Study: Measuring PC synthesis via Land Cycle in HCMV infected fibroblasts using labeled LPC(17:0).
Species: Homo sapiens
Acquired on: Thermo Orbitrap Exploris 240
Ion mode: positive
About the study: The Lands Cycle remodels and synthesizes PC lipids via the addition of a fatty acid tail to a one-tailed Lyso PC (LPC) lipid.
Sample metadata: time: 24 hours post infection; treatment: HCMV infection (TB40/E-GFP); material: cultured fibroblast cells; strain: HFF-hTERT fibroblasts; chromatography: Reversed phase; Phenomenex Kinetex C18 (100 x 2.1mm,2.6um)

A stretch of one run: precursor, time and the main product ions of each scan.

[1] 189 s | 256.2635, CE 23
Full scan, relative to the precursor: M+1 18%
> 228.9641	5
> 256.2632	1000

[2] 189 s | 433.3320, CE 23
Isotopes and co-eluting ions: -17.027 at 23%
> 138.7785	1000
> 142.6327	877
> 143.4617	970
> 171.8791	952
> 208.9755	851
> 241.5847	785
> 300.6680	948
> 311.3422	778

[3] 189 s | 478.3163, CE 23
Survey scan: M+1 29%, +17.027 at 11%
> 51.8247	705
> 54.7403	826
> 64.4268	744
> 80.4825	814
> 96.4452	737
> 100.7867	1000
> 128.5436	856
> 432.0907	807

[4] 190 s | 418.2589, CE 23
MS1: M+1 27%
> 52.9737	746
> 73.0523	691
> 120.0276	739
> 228.9626	1000
> 260.8736	725

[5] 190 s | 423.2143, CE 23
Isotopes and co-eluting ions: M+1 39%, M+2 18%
> 74.9788	51
> 93.9203	49
> 172.9698	53
> 254.7993	53
> 423.2140	1000

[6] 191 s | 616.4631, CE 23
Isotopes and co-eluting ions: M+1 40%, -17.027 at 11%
> 117.0911	1000
> 228.9727	815
> 515.4034	648
> 550.8101	573

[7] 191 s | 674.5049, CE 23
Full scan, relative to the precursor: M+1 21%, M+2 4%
> 93.9001	318
> 117.0910	1000
> 121.8646	302
> 124.1193	308
> 175.1334	347
> 198.8449	267
> 207.9902	293
> 228.9690	591
> 563.9844	304
> 613.6817	326
> 622.0974	315

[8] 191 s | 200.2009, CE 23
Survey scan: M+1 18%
> 88.0758	6
> 200.2008	1000

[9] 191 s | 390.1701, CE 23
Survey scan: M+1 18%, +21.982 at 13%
> 56.3911	851
> 59.0214	841
> 64.8068	793
> 75.6514	970
> 79.5667	913
> 83.6778	948
> 84.1370	833
> 103.3572	862
> 136.6437	1000
> 159.6974	899
> 163.3641	910
> 174.2139	850

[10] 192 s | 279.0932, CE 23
> 64.0923	56
> 66.9137	49
> 104.1043	47
> 206.2582	48
> 215.8470	47
> 219.1509	41
> 228.9594	65
> 257.7663	53
> 279.0931	1000

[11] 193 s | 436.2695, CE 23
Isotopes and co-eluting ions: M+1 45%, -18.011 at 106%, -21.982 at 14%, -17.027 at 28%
> 61.0408	875
> 151.9995	870
> 338.0222	850
> 370.4178	959
> 387.9969	1000

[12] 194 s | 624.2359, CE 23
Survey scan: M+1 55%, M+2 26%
> 195.8953	943
> 325.3494	755
> 381.8383	837
> 437.5134	1000
> 462.0361	949
> 504.3210	889
> 532.9302	897
> 555.4398	816
